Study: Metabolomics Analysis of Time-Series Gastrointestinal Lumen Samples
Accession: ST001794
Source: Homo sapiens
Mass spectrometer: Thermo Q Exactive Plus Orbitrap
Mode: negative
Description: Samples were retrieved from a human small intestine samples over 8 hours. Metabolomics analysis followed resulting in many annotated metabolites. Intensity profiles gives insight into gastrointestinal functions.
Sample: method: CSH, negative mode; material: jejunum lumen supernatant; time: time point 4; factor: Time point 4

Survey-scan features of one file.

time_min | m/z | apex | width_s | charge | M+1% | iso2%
4.87 | 450.3131 | 1.9e5 | 5 | - | - | -
4.87 | 508.3741 | 1.8e5 | 2 | - | - | -
4.87 | 374.8933 | 1.3e5 | 4 | - | - | -
4.87 | 274.1802 | 1.0e5 | 4 | - | - | -
4.87 | 658.3973 | 9.9e4 | 3 | - | - | -
4.87 | 284.9893 | 6.2e4 | 16 | - | - | -
4.88 | 344.1342 | 4.0e5 | 5 | - | - | -
4.88 | 166.0314 | 2.6e5 | 7 | - | - | -
4.88 | 116.9708 | 2.3e5 | 41 | - | - | -
4.88 | 673.4147 | 1.4e5 | 2 | - | - | -
4.88 | 287.9933 | 1.3e5 | 5 | - | - | -
4.88 | 420.3215 | 1.3e5 | 2 | - | - | -
4.88 | 533.4041 | 1.2e5 | 4 | - | - | -
4.88 | 186.1123 | 1.2e5 | 5 | - | - | -
4.88 | 750.5268 | 1.1e5 | 2 | - | - | -
4.88 | 126.3434 | 6.6e4 | 4 | - | - | -
4.88 | 272.0951 | 5.9e4 | 3 | - | - | -
4.88 | 230.0478 | 2.5e5 | 6 | - | - | -
4.88 | 197.0472 | 2.3e5 | 4 | - | - | -
4.88 | 447.2165 | 1.7e5 | 3 | - | - | -
4.88 | 288.0296 | 5.9e4 | 4 | - | - | -
4.89 | 184.0420 | 5.0e5 | 7 | - | - | -
4.89 | 378.2747 | 4.7e5 | 7 | - | - | -
4.89 | 143.1061 | 2.9e5 | 30 | - | - | -
4.89 | 393.2830 | 2.3e5 | 7 | - | - | -
4.89 | 672.4135 | 1.9e5 | 5 | - | - | -
4.89 | 577.4128 | 1.7e5 | 3 | - | - | -
4.89 | 302.0873 | 1.3e5 | 3 | - | - | -
4.89 | 215.0809 | 1.2e5 | 4 | - | - | -
4.89 | 360.1465 | 1.2e5 | 3 | - | - | -
4.89 | 290.1751 | 6.3e4 | 3 | - | - | -
4.89 | 316.1028 | 3.0e5 | 4 | - | - | -
4.89 | 298.1289 | 2.8e5 | 6 | - | - | -
4.89 | 269.0872 | 1.7e5 | 4 | - | - | -
4.89 | 434.3368 | 1.7e5 | 4 | - | - | -
4.89 | 171.1012 | 1.5e5 | 4 | - | - | -
4.89 | 612.3917 | 1.2e5 | 3 | - | - | -
4.89 | 404.8959 | 1.2e5 | 5 | - | - | -
4.89 | 405.3023 | 7.1e4 | 5 | - | - | -
4.89 | 400.8700 | 6.0e4 | 4 | - | - | -
4.90 | 445.2201 | 3.3e5 | 3 | - | - | -
4.90 | 211.2263 | 2.6e5 | 14 | - | - | -
4.90 | 394.2614 | 2.4e5 | 3 | - | - | -
4.90 | 370.2421 | 1.7e5 | 4 | - | - | -
4.90 | 171.1376 | 1.6e5 | 6 | - | - | -
4.90 | 256.0818 | 1.5e5 | 4 | - | - | -
4.90 | 213.1357 | 1.5e5 | 4 | - | - | -
4.90 | 379.2670 | 1.4e5 | 4 | - | - | -
4.90 | 426.9318 | 1.2e5 | 5 | - | - | -
4.90 | 417.3209 | 1.2e5 | 1 | - | - | -
4.90 | 157.0854 | 6.7e4 | 13 | - | - | -
4.90 | 619.4593 | 6.6e4 | 4 | - | - | -
4.90 | 464.9165 | 5.8e4 | 9 | - | - | -
4.91 | 396.9291 | 2.0e5 | 3 | - | - | -
4.91 | 383.1733 | 7.0e4 | 6 | - | - | -
4.91 | 276.9419 | 6.1e4 | 13 | - | - | -
4.91 | 433.3336 | 5.6e5 | 6 | - | - | -
4.91 | 244.0634 | 4.8e5 | 7 | - | - | -
4.91 | 419.3182 | 3.6e5 | 6 | - | - | -
4.91 | 311.1675 | 2.5e5 | 9 | - | - | -
4.91 | 359.1522 | 1.8e5 | 5 | - | - | -
4.91 | 358.9448 | 1.2e5 | 4 | - | - | -
4.91 | 215.0808 | 9.5e4 | 4 | - | - | -
4.91 | 126.0908 | 7.0e4 | 4 | - | - | -
4.91 | 366.9921 | 6.8e4 | 3 | - | - | -
4.91 | 352.2116 | 5.9e4 | 2 | - | - | -
4.92 | 445.3523 | 2.4e5 | 8 | - | - | -
4.92 | 284.2666 | 1.6e5 | 6 | - | - | -
4.92 | 142.0394 | 6.2e4 | 3 | - | - | -
4.92 | 256.2352 | 2.2e5 | 11 | - | - | -
4.92 | 145.0854 | 6.3e4 | 7 | - | - | -
4.93 | 129.0904 | 6.4e4 | 24 | - | - | -
4.94 | 218.0053 | 1.0e5 | 10 | - | - | -
4.94 | 146.0959 | 5.7e4 | 2 | - | - | -
4.95 | 156.9958 | 1.0e5 | 3 | - | - | -
4.95 | 146.0231 | 6.7e4 | 10 | - | - | -
4.95 | 212.0958 | 3.0e5 | 5 | - | - | -
4.95 | 291.0064 | 1.9e5 | 22 | - | - | -
4.96 | 358.9938 | 1.3e5 | 5 | - | - | -
4.96 | 297.9964 | 1.8e5 | 4 | - | - | -
4.96 | 470.2657 | 5.9e4 | 3 | - | - | -
4.97 | 279.2316 | 9.6e4 | 3 | - | - | -
4.97 | 286.9108 | 4.6e5 | 11 | - | - | -
4.97 | 143.0196 | 9.9e4 | 13 | - | - | -
4.98 | 790.5580 | 1.7e5 | 4 | - | - | -
4.98 | 213.0884 | 1.7e5 | 2 | - | - | -
4.99 | 213.1356 | 1.5e5 | 6 | - | - | -
4.99 | 175.9516 | 1.2e5 | 2 | - | - | -
4.99 | 212.0549 | 4.0e5 | 62 | - | - | -
4.99 | 215.0668 | 8.4e4 | 4 | - | - | -
4.99 | 214.1269 | 5.7e4 | 13 | - | - | -
5.00 | 240.9444 | 1.1e5 | 4 | - | - | -
5.00 | 276.9904 | 1.1e5 | 2 | - | - | -
5.00 | 213.0165 | 1.1e5 | 3 | - | - | -
5.00 | 216.0760 | 1.1e5 | 2 | - | - | -
5.00 | 268.9003 | 1.2e5 | 3 | - | - | -
5.00 | 287.9104 | 1.1e5 | 5 | - | - | -
5.01 | 288.9076 | 2.8e5 | 10 | - | - | -
5.02 | 544.4481 | 1.7e5 | 3 | - | - | -
5.02 | 763.5952 | 1.3e5 | 3 | - | - | -
